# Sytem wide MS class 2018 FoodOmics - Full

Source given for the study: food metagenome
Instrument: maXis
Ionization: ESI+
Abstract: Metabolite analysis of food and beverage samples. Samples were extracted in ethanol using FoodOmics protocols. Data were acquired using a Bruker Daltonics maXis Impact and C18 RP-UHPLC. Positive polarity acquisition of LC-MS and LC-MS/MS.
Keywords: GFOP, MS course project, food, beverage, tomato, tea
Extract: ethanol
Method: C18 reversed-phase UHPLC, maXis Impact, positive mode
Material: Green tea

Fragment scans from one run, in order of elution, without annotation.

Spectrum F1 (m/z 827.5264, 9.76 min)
184.0723 18
519.2961 6
520.2939 5
549.3079 9
827.5263 100

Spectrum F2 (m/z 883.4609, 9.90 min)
270.9882 2
323.1958 2
605.2370 14
606.2491 5
607.2353 2
736.5302 1
883.4636 100

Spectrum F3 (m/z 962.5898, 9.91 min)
681.3464 10
682.3444 3
683.3609 8
684.3593 2
736.5354 9
737.5338 4
799.5324 2
962.5910 100

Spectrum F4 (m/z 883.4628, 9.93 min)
605.2368 13
606.2518 4
607.2311 2
883.4627 100

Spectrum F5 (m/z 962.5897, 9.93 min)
681.3479 12
683.3578 9
736.5389 29
737.5251 20
795.4915 8
962.5925 100

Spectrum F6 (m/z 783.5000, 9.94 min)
184.0732 15
195.0029 21
505.2808 12
519.2931 15
572.4821 4
593.4463 9
765.4733 14
766.4711 6
783.5021 100

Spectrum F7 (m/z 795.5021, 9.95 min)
146.9808 8
184.0721 28
517.2802 10
519.2942 10
613.4804 22
736.5345 29
737.4702 19
737.5337 11
793.5494 12
795.5031 100

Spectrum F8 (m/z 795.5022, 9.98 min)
184.0731 35
517.2784 8
519.2953 10
613.4782 21
736.5284 25
737.4789 21
737.5396 13
738.4745 13
793.5568 7
795.5024 100

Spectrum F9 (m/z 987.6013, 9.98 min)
681.3495 6
736.5466 2
987.6036 100

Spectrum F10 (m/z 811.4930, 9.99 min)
184.0743 14
533.2728 15
534.2838 4
635.4554 5
811.4927 100

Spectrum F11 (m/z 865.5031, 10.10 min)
519.2939 9
520.2946 3
559.2923 4
797.5179 100
798.5199 63
799.5271 14
800.5250 2
819.5059 4

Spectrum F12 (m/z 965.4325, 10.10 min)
195.0870 12
519.2887 8
520.2910 2
797.5171 100
798.5206 55
799.5189 14
800.5269 3

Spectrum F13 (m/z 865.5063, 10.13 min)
519.2889 11
520.2958 4
559.2895 3
797.5193 100
798.5225 63
799.5240 12
800.5261 2
819.4957 4
820.5095 3

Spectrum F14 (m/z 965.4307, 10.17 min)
195.0880 7
519.2936 6
520.3002 2
797.5189 100
798.5208 47
799.5280 15
800.5208 3

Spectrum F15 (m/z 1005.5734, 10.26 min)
782.4828 5
783.4724 5
937.5867 100
938.5907 65
939.5916 19
940.5889 4

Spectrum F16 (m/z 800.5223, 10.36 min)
146.9812 67
184.0742 29
595.4773 21
617.4570 63
618.4526 30
741.4492 45
742.4500 31
797.5171 34
798.5517 13
800.5262 100

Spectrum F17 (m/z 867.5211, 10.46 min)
521.3067 6
595.4722 3
637.4870 6
741.4431 7
742.4457 4
799.5349 100
800.5363 69
801.5399 24

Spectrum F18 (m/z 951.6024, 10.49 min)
673.3817 3
681.3444 4
780.5495 5
951.6033 100

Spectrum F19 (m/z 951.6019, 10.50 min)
681.3564 5
782.4716 5
951.6039 100

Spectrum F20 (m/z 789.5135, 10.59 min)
505.2779 1
511.2897 6
512.2861 3
519.2956 1
533.2697 11
534.2809 4
613.4791 3
614.4866 2
787.5325 8
789.5131 100

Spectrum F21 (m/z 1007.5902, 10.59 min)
683.3613 4
811.4897 4
812.4937 3
837.5157 9
838.5090 3
939.6009 100
940.6061 55
941.6094 22
942.6155 5

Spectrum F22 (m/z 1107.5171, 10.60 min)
659.3661 5
812.4936 4
939.5995 100
940.6053 60
941.6137 26
942.6143 4

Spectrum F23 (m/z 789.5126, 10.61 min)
509.3167 2
511.2841 8
512.2852 2
519.2944 3
533.2683 14
534.2767 4
613.4792 5
614.4903 3
787.5314 13
789.5129 100

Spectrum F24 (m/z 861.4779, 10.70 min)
583.2543 9
605.2358 11
606.2354 5
857.5649 17
858.0695 23
858.5756 36
859.0827 34
859.5815 18
861.4785 100

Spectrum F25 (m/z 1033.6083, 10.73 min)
681.3479 3
837.6422 3
861.4768 5
862.4932 5
863.4827 3
965.6171 100
966.6192 54
967.6229 19
968.6282 4
987.5975 3

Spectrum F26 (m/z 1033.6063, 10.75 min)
775.5322 4
861.4825 16
862.4811 14
863.4869 3
965.6225 100
966.6216 49
967.6236 14
968.6195 4

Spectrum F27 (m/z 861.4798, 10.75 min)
583.2571 7
605.2339 10
801.5562 5
802.5558 3
857.5696 3
858.0671 2
858.5815 7
859.0727 5
859.5764 3
861.4767 100

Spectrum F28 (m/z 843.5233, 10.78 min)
497.3080 5
519.2935 4
613.4801 16
614.4832 20
615.4886 6
660.5887 4
775.5356 100
776.5394 59
777.5440 15
840.5020 6

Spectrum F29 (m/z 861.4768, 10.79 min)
583.2535 7
584.2542 2
605.2370 8
606.2387 3
775.5362 6
801.5483 9
802.5513 6
858.5818 4
859.0833 2
861.4770 100

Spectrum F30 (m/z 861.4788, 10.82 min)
270.9885 2
583.2520 7
584.2545 1
605.2379 7
606.2394 2
801.5494 4
802.5500 2
858.0688 1
858.5718 1
861.4775 100

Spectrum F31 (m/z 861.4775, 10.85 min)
190.9042 1
270.9839 1
301.2130 2
329.0260 1
583.2576 6
584.2651 2
605.2369 9
606.2392 2
607.2366 1
861.4778 100

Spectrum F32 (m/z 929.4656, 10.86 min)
226.9512 3
861.3744 3
861.4756 100
862.4782 52
862.6495 8
863.4783 14
863.6500 4
864.4594 3
929.4636 4

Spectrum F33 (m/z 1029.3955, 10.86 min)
635.4655 4
861.4780 100
862.4822 50
862.6306 11
863.4853 23
863.6446 6
864.4874 7

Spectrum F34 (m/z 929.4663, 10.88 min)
583.2490 4
861.4766 100
861.5828 4
862.4813 62
862.6345 4
863.4832 27
863.6494 5
864.4745 4

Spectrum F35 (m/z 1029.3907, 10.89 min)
605.2385 5
861.4784 100
862.4809 51
863.4787 20
864.4830 7

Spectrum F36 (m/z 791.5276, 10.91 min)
317.8873 1
511.2905 6
513.3030 1
535.2871 10
536.2930 2
615.4954 5
791.5283 100

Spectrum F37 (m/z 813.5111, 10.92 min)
325.2137 4
533.2712 13
534.2737 6
557.2660 13
558.2791 7
811.5970 4
813.5113 100

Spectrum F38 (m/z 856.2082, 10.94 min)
583.2493 56
605.2340 100
856.2073 61

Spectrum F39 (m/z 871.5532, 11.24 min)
226.9575 5
519.2908 10
803.5648 100
804.5664 49
805.5660 14
825.5527 4

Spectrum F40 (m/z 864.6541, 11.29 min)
583.2484 5
605.2336 6
727.6030 3
861.4810 24
862.4788 14
864.6531 100

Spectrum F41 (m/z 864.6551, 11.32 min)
861.4796 8
862.4757 6
864.6533 100

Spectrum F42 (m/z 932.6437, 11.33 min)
226.9519 6
861.4835 13
861.6588 10
862.4771 5
864.6537 100
865.6590 57
866.6567 24
929.2399 7
930.2224 6
930.6063 7

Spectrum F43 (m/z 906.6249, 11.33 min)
557.2482 7
835.6432 13
836.6245 5
837.6619 6
838.6372 100
839.6391 43
840.6464 8

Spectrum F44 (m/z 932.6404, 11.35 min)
226.9516 5
861.4775 16
862.6913 5
864.6540 100
865.6546 56
866.6544 17
867.6702 5
929.2293 12
930.2239 10

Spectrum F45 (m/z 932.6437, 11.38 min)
226.9487 8
861.4801 8
862.4783 8
864.6572 100
865.6583 57
866.6600 19
867.6661 5
886.6342 4
929.2263 47
930.2272 39

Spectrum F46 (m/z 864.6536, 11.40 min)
226.9549 1
583.2498 1
727.6043 1
861.4710 4
862.4855 2
864.6550 100

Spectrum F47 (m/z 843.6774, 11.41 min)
262.2529 16
280.2625 25
298.2722 19
662.6071 100
663.6136 26
680.6212 42
681.6191 19
839.6398 35
840.6465 36
841.5391 24

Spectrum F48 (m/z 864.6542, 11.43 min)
226.9505 1
583.2417 1
861.4789 4
862.4783 2
864.6532 100

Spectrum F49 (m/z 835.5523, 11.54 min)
317.8790 5
557.2524 100
558.2552 35
559.2593 8
835.5523 23

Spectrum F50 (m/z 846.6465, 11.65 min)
846.6453 100

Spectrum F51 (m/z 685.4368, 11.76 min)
683.4467 1
685.4369 100

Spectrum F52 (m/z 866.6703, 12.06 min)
226.9500 8
559.5156 6
863.5004 13
864.4926 8
866.6728 100

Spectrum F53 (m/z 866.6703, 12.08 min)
226.9514 2
317.8798 2
559.5254 2
863.4882 6
864.4968 3
864.5651 1
864.6477 1
866.6704 100

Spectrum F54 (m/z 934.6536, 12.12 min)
217.9498 3
226.9508 4
863.4844 10
866.6688 100
867.6775 49
868.6804 12
869.6870 5
888.6525 5

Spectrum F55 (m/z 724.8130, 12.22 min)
710.1454 9
721.5053 8
724.8120 100

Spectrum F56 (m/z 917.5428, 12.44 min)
517.2261 17
552.2374 37
579.2241 26
621.2300 22
639.2443 100
640.2485 36
641.2444 14
899.5282 27
900.5328 19
917.5403 18

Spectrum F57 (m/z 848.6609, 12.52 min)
295.8914 4
848.6584 100

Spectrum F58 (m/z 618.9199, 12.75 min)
152.9641 32
195.9709 33
393.9695 30
415.9743 41
475.9907 32
477.9920 45
540.0032 100
558.0146 71
615.5840 41
616.5908 31

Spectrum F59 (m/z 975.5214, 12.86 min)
553.2200 100
554.2238 36
575.2039 13
597.2073 17
629.2365 73
630.2460 31
907.5356 76
908.5358 59
909.5436 16
929.5180 16

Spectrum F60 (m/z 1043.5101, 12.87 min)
553.2216 60
554.2284 25
555.2307 9
597.2064 11
598.2014 6
629.2381 72
630.2383 21
907.5343 100
908.5420 53
909.5596 13
